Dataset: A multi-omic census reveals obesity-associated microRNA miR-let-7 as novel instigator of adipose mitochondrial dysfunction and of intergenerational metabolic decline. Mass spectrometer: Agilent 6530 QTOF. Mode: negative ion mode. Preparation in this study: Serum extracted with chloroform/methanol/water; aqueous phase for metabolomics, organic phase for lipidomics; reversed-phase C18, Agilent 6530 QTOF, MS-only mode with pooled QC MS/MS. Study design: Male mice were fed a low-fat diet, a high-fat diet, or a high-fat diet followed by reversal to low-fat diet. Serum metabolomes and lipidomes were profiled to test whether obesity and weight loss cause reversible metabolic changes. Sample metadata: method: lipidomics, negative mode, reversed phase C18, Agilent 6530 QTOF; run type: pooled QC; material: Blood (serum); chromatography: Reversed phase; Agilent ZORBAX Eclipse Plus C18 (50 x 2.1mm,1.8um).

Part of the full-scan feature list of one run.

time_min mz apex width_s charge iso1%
4.81 335.033 1.1e3 19 - -
4.81 441.254 1.0e3 16 - -
4.81 128.035 1.0e3 17 - -
4.81 113.989 1.0e3 25 - -
4.81 161.049 9.9e2 20 - -
4.81 347.149 9.7e2 14 - -
4.81 101.934 9.6e2 17 - -
4.81 365.261 9.4e2 17 - -
4.81 382.134 8.8e2 15 - -
4.81 558.457 8.1e2 36 - -
4.81 335.222 7.1e2 27 - -
4.81 821.544 6.8e2 19 - -
4.81 339.200 6.8e2 15 - -
4.81 817.557 6.7e2 21 - -
4.81 493.374 6.6e2 27 - -
4.81 620.998 6.2e2 21 - -
4.81 875.562 6.1e2 31 - -
4.81 280.236 6.0e2 21 - -
4.81 240.979 5.9e2 19 - -
4.81 341.261 5.8e2 14 - -
4.81 770.546 5.6e2 11 - -
4.81 338.234 5.5e2 72 - -
4.81 800.546 5.2e2 22 - -
4.81 142.119 5.2e2 50 - -
4.81 301.007 4.5e2 17 - -
4.85 499.175 1.3e3 19 - -
4.85 282.251 1.3e3 26 - -
4.85 154.999 1.3e3 29 - -
4.85 373.011 1.3e3 14 - -
4.85 797.538 1.1e3 7 - -
4.85 325.309 1.0e3 19 - -
4.85 113.100 9.5e2 42 - -
4.85 105.018 8.8e2 17 - -
4.85 1002.572 8.5e2 10 - -
4.85 209.004 7.2e2 22 - -
4.85 219.005 6.8e2 17 - -
4.85 292.029 6.1e2 28 - -
4.85 403.008 4.7e2 13 - -
4.85 309.275 3.9e2 30 - -
4.89 269.087 1.1e3 13 - -
4.89 241.216 1.1e3 20 - -
4.89 475.210 8.1e2 31 - -
4.89 254.219 5.6e2 65 - -
4.89 473.287 5.0e2 16 - -
4.93 954.567 1.1e3 11 - -
4.93 352.212 8.2e2 73 - -
4.93 1036.572 7.8e2 14 - -
4.93 321.004 6.9e2 16 - -
4.97 197.052 8.7e2 46 - -
4.97 284.265 7.3e2 30 - -
4.97 1086.579 6.8e2 8 - -
4.97 212.102 6.7e2 11 - -
4.97 129.057 5.2e2 23 - -
4.97 267.232 5.0e2 67 - -
4.97 295.227 4.1e2 30 - -
5.00 439.378 8.5e2 53 - -
5.00 1052.573 7.7e2 11 - -
5.00 949.582 4.7e2 19 - -
5.00 115.036 4.5e2 25 - -
5.03 570.511 1.3e3 9 - -
5.03 852.574 8.8e2 38 - -
5.03 134.045 7.6e2 19 - -
5.03 276.994 7.5e2 9 - -
5.03 538.480 5.0e2 11 - -
5.08 363.255 1.0e3 21 - -
5.08 521.375 4.8e2 16 - -
5.08 128.004 4.0e2 33 - -
5.12 794.544 1.1e3 29 - -
5.12 156.028 6.9e2 43 - -
5.12 210.042 4.6e2 23 - -
5.17 778.541 7.6e2 9 - -
5.17 902.588 7.4e2 13 - -
5.17 449.147 7.1e2 14 - -
5.17 956.968 5.4e2 30 - -
5.17 232.975 4.8e2 24 - -
5.21 850.560 1.4e3 18 - -
5.21 186.040 8.2e2 47 - -
5.21 1649.140 6.9e2 12 - -
5.21 176.056 5.4e2 25 - -
5.21 1022.562 5.4e2 29 - -
5.21 1601.153 5.1e2 19 - -
5.26 421.331 8.7e2 17 - -
5.26 212.098 6.3e2 33 - -
5.32 447.345 9.1e2 16 - -
5.32 872.601 8.5e2 10 - -
5.32 105.018 7.1e2 44 - -
5.36 896.576 1.1e3 15 1 50
5.36 577.447 9.6e2 13 - -
5.36 1024.582 8.0e2 15 - -
5.36 721.496 5.6e2 19 - -
5.38 1030.598 1.1e3 13 - -
5.38 1034.330 9.5e2 66 - -
5.38 1650.166 7.2e2 7 - -
5.38 138.022 5.3e2 24 - -
5.38 1675.166 4.5e2 7 - -
5.41 745.533 1.1e3 10 - -
5.41 1000.581 1.0e3 10 - -
5.41 171.136 9.5e2 80 - -
5.41 720.492 5.9e2 24 - -
5.41 297.240 5.5e2 25 - -
5.41 369.302 4.0e2 42 - -
5.43 734.508 9.4e2 12 - -
5.43 365.264 7.8e2 52 - -
5.43 912.589 7.0e2 12 - -
5.43 417.321 4.4e2 27 - -
5.43 383.172 4.1e2 13 - -
5.49 283.033 1.1e3 32 - -
5.49 770.518 9.1e2 9 - -
5.49 511.347 7.6e2 44 - -
5.49 374.988 6.9e2 28 - -
5.53 823.539 1.4e3 11 - -
5.53 135.031 4.4e2 12 - -
5.53 792.850 4.3e2 9 - -
5.56 1660.168 6.8e2 8 - -
5.56 886.569 5.9e2 19 - -
5.56 467.305 4.1e2 18 - -
5.56 917.601 4.0e2 8 - -
5.59 1064.601 1.2e3 12 1 75
5.59 203.030 9.3e2 89 - -
5.59 453.394 9.2e2 26 - -
5.59 1058.582 8.1e2 12 - -
5.59 1140.583 7.4e2 12 - -
5.59 409.403 5.3e2 12 - -
5.59 292.200 5.1e2 12 - -
5.59 311.293 4.3e2 24 - -
5.63 389.290 1.2e3 228 - -
5.63 291.008 1.1e3 10 - -
5.63 113.100 5.7e2 21 - -
5.68 269.247 8.3e2 37 - -
5.68 219.006 6.8e2 62 - -
5.68 335.034 5.2e2 27 - -
5.68 499.171 5.0e2 26 - -
5.68 974.619 4.8e2 10 - -
5.68 159.978 4.4e2 19 - -
5.68 417.318 3.9e2 58 - -
5.73 982.998 5.9e2 16 - -
5.76 1084.603 8.0e2 15 1 62
5.76 217.160 6.0e2 14 - -
5.79 309.179 8.5e2 46 - -
5.79 128.035 7.5e2 28 - -
5.79 914.604 4.3e2 22 - -
5.82 217.121 9.2e2 30 - -
5.82 176.057 5.7e2 51 - -
5.82 867.639 4.9e2 12 - -
5.82 232.977 4.8e2 30 - -
5.86 234.977 1.4e3 33 - -
5.86 212.096 7.8e2 36 - -
5.86 335.218 7.5e2 80 - -
5.86 186.037 5.8e2 30 - -
5.86 104.034 4.4e2 30 - -
5.89 155.001 1.1e3 42 - -
5.89 752.595 9.6e2 11 - -
5.89 221.016 5.1e2 13 - -
5.93 1026.597 1.3e3 13 1 61
5.93 1114.618 1.0e3 8 - -
5.93 467.406 5.0e2 41 - -
5.93 210.041 4.9e2 14 - -
5.93 857.598 4.5e2 20 - -
5.93 1056.618 4.4e2 15 - -
5.99 283.031 8.4e2 17 - -
5.99 736.521 5.8e2 18 - -
5.99 185.042 4.9e2 24 - -
5.99 792.859 4.2e2 24 - -
6.03 369.299 1.2e3 24 - -
6.03 903.603 6.6e2 11 - -
6.03 325.188 5.7e2 15 - -
6.03 580.396 5.6e2 55 - -
6.03 531.366 4.7e2 10 - -
6.03 301.006 4.2e2 20 - -
6.08 300.011 1.2e3 27 - -
6.08 1116.626 9.4e2 10 1 64
6.08 1028.609 9.2e2 15 - -
6.08 475.208 6.7e2 56 - -
6.08 1110.615 6.3e2 13 - -
6.08 401.138 5.0e2 23 - -
6.08 115.040 4.7e2 18 - -
6.08 797.589 4.3e2 20 - -
6.12 940.630 9.5e2 20 - -
6.12 241.217 8.1e2 63 - -
6.12 393.372 7.5e2 17 - -
6.12 763.535 5.3e2 14 - -
6.12 464.012 4.6e2 17 - -
6.12 339.325 4.5e2 15 - -
6.12 467.300 4.5e2 28 - -
6.12 96.968 4.3e2 34 - -
6.15 702.543 1.3e3 11 1 41
6.15 113.072 1.1e3 42 - -
6.15 225.007 1.1e3 23 - -
6.15 352.212 1.0e3 82 - -
6.15 595.540 9.6e2 14 - -
6.15 374.995 9.2e2 34 - -
6.15 227.197 8.4e2 20 - -
6.15 610.542 5.5e2 11 - -
6.15 297.241 5.1e2 11 - -
6.15 490.280 4.6e2 58 - -
6.19 793.559 1.0e3 14 - -
6.19 876.616 9.0e2 15 - -
6.19 511.351 7.9e2 113 - -
6.19 1168.620 7.8e2 12 - -
6.19 1086.616 6.9e2 12 - -
6.19 456.992 5.8e2 29 - -
6.19 280.236 5.4e2 82 - -
6.19 165.040 5.3e2 9 - -
6.19 901.612 5.1e2 24 - -
6.19 904.587 4.9e2 17 - -
6.19 852.599 4.8e2 18 - -
6.19 180.973 4.5e2 26 - -
6.22 1004.613 1.4e3 10 - -
6.22 1092.629 1.3e3 12 1 55
6.22 1174.633 5.4e2 12 - -
6.22 254.218 5.4e2 27 - -
6.22 667.517 4.7e2 20 - -
6.22 311.293 3.9e2 21 - -
6.26 951.671 1.4e3 11 - -
6.26 878.629 1.1e3 16 1 47
6.26 830.621 9.0e2 12 - -
6.26 195.085 8.8e2 69 - -
6.26 340.126 8.6e2 83 - -
6.26 466.307 6.3e2 32 - -
6.26 129.055 4.2e2 77 - -
6.32 855.629 1.4e3 15 - -
6.32 269.089 1.3e3 76 - -
6.32 181.069 1.2e3 44 - -
6.32 227.202 9.7e2 107 - -
6.32 269.244 7.8e2 67 - -
6.32 288.015 7.7e2 35 - -
6.32 791.592 7.6e2 14 - -
6.32 325.181 5.1e2 13 - -
6.32 470.030 4.7e2 53 - -
6.32 240.095 4.7e2 19 - -
6.37 562.453 1.2e3 23 - -
6.37 489.280 1.1e3 72 - -
6.37 113.099 6.7e2 26 - -
6.37 430.154 6.2e2 64 - -
6.37 939.665 6.2e2 22 - -
6.37 463.379 6.1e2 17 - -
6.37 158.937 4.5e2 17 - -
6.42 319.231 6.3e2 72 - -
6.42 311.169 6.0e2 36 - -
6.42 320.999 5.7e2 41 - -
6.46 1022.572 1.0e3 10 - -
6.46 531.443 6.3e2 18 - -
6.46 884.638 5.8e2 29 - -
6.46 652.583 5.7e2 21 - -
6.46 863.635 4.8e2 16 - -
6.50 341.111 1.2e3 64 - -
6.50 179.058 8.8e2 44 - -
6.50 667.601 8.1e2 27 - -
6.50 457.000 7.8e2 16 - -
6.50 297.085 7.5e2 22 - -
6.50 1036.645 7.3e2 14 1 96
6.50 292.198 4.5e2 27 - -
6.50 485.001 4.2e2 30 - -
6.54 924.668 1.3e3 18 - -
6.54 422.132 1.3e3 56 - -
6.54 978.638 9.5e2 25 1 82
6.54 223.140 9.0e2 27 - -
6.54 253.030 8.0e2 55 - -
6.54 880.648 7.2e2 33 - -
6.54 431.180 7.0e2 29 - -
6.54 212.101 6.2e2 36 - -
6.54 383.172 5.3e2 13 - -
6.54 681.525 4.7e2 13 - -
6.59 899.651 1.2e3 30 - -
6.59 285.183 1.1e3 64 - -
6.59 1091.682 1.1e3 11 - -
6.59 499.173 1.0e3 78 - -
6.59 401.144 7.8e2 44 - -
6.59 134.046 7.5e2 137 - -
6.59 482.149 6.9e2 19 - -
6.59 415.309 6.0e2 49 - -
6.59 238.995 5.8e2 24 - -
6.59 325.184 5.5e2 30 - -
6.59 373.202 5.2e2 52 - -
6.59 483.139 4.7e2 21 - -
6.59 347.150 4.7e2 25 - -
6.59 366.992 4.0e2 25 - -
6.64 948.677 1.3e3 11 - -
6.64 277.183 1.1e3 62 - -
6.64 821.628 7.5e2 11 - -
6.64 792.855 4.1e2 37 - -
6.68 910.661 1.4e3 11 - -
6.68 1117.701 1.3e3 19 - -
6.68 797.652 1.2e3 11 - -
6.68 1199.702 1.1e3 11 1 51
6.68 804.611 1.0e3 11 - -
6.68 832.644 1.0e3 20 - -
6.68 150.998 9.7e2 113 - -
6.68 1029.681 9.5e2 11 1 72
6.68 335.035 7.0e2 50 - -
6.68 423.147 6.3e2 30 - -
6.68 466.311 6.1e2 30 - -
6.68 1193.686 5.5e2 11 - -
6.68 128.033 4.6e2 46 - -
6.68 359.184 4.6e2 28 - -
6.68 419.237 3.9e2 22 - -
6.72 908.651 1.3e3 14 - -
6.72 375.176 9.8e2 28 - -
6.72 138.019 6.7e2 60 - -
6.72 889.673 5.1e2 14 - -
6.72 161.044 4.1e2 35 - -
6.77 610.575 1.3e3 12 - -
6.77 862.655 1.1e3 14 - -
6.77 936.673 7.5e2 12 1 78
6.77 138.021 7.2e2 59 - -
6.77 113.102 7.1e2 33 - -
6.82 197.050 1.2e3 93 - -
6.82 421.156 1.2e3 118 - -
6.82 666.601 9.8e2 14 - -
6.82 455.014 9.7e2 30 - -
6.82 160.061 6.7e2 84 - -
6.82 417.037 6.1e2 47 - -
6.82 401.135 5.5e2 20 - -
6.82 440.998 5.5e2 38 - -
6.82 477.391 5.4e2 17 - -
6.87 101.000 1.4e3 100 - -
6.87 638.573 9.4e2 9 - -
6.87 856.681 6.6e2 6 - -
6.87 640.589 6.4e2 14 - -
6.87 239.000 5.3e2 22 - -
6.87 378.098 4.7e2 42 - -
6.87 447.202 3.9e2 48 - -
6.91 875.660 1.3e3 19 1 44
6.91 455.010 1.1e3 33 - -
6.91 623.571 1.1e3 12 - -
6.91 305.217 1.1e3 28 - -
6.91 695.537 1.1e3 22 - -
6.91 374.991 9.5e2 68 - -
6.91 537.015 7.9e2 39 - -
6.91 530.995 5.2e2 34 - -
6.91 202.986 4.3e2 22 - -
6.92 223.141 9.5e2 11 - -
6.92 696.613 8.2e2 6 - -
6.92 448.998 6.9e2 33 - -
6.92 403.121 4.7e2 17 - -
6.92 307.020 4.3e2 22 - -
6.92 363.250 4.1e2 31 - -
6.92 233.029 7.6e2 80 - -
6.92 906.663 7.5e2 13 - -
6.92 118.971 6.3e2 30 - -
6.92 202.029 5.6e2 16 - -
6.92 158.938 5.2e2 11 - -
6.96 217.123 1.1e3 52 - -
6.96 288.026 8.9e2 28 - -
6.96 284.267 6.8e2 125 - -
6.96 911.664 6.7e2 17 - -
6.96 444.977 5.6e2 16 - -
6.96 940.654 5.4e2 13 - -
7.01 1174.766 1.1e3 10 - -
7.01 283.032 9.3e2 55 - -
7.01 883.666 5.5e2 10 - -
7.01 866.653 4.9e2 11 - -
7.01 877.665 4.2e2 19 - -
7.05 155.002 1.1e3 74 - -
7.05 970.652 1.0e3 8 - -
7.05 867.650 8.3e2 16 - -
7.05 884.673 5.8e2 19 1 80
7.05 628.018 4.2e2 27 - -
7.09 936.676 6.3e2 10 - -
7.13 684.612 7.3e2 11 - -
7.13 716.592 6.7e2 11 - -
7.13 234.977 5.2e2 22 - -
7.13 624.588 5.1e2 18 - -
7.13 409.403 5.0e2 20 - -
7.13 768.588 4.7e2 14 - -
7.18 592.564 1.4e3 9 - -
7.18 113.989 9.7e2 151 - -
7.18 794.612 8.0e2 15 - -
7.18 269.245 6.7e2 25 - -
7.18 1198.759 5.6e2 9 - -
7.18 441.254 5.1e2 71 - -
7.18 449.154 4.9e2 20 - -
7.23 358.996 9.7e2 36 - -
7.23 710.626 8.5e2 15 - -
7.23 777.009 4.7e2 20 - -
7.23 139.006 4.5e2 22 - -
7.29 113.100 8.0e2 41 - -
7.29 221.001 7.8e2 20 - -
7.29 219.009 7.1e2 39 - -
7.29 287.992 6.1e2 39 - -
7.29 888.605 6.0e2 12 - -
7.29 475.211 6.0e2 12 - -
7.29 311.169 5.9e2 31 - -
7.29 701.020 5.6e2 37 - -
7.29 505.000 5.3e2 52 - -
7.29 694.995 4.9e2 25 - -
7.29 277.181 1.2e3 36 - -
7.29 860.667 1.1e3 15 - -
7.29 886.695 1.1e3 12 - -
7.29 844.653 1.1e3 6 - -
7.29 482.149 6.5e2 49 - -
7.29 397.226 6.3e2 105 - -
7.29 180.973 5.6e2 28 - -
7.29 1120.712 5.5e2 6 - -
7.29 366.993 4.9e2 12 - -
7.29 958.966 4.4e2 52 - -
7.29 202.034 4.3e2 19 - -
7.29 1037.710 1.2e3 9 - -
7.29 489.280 1.1e3 27 1 28
7.29 887.700 1.0e3 9 - -
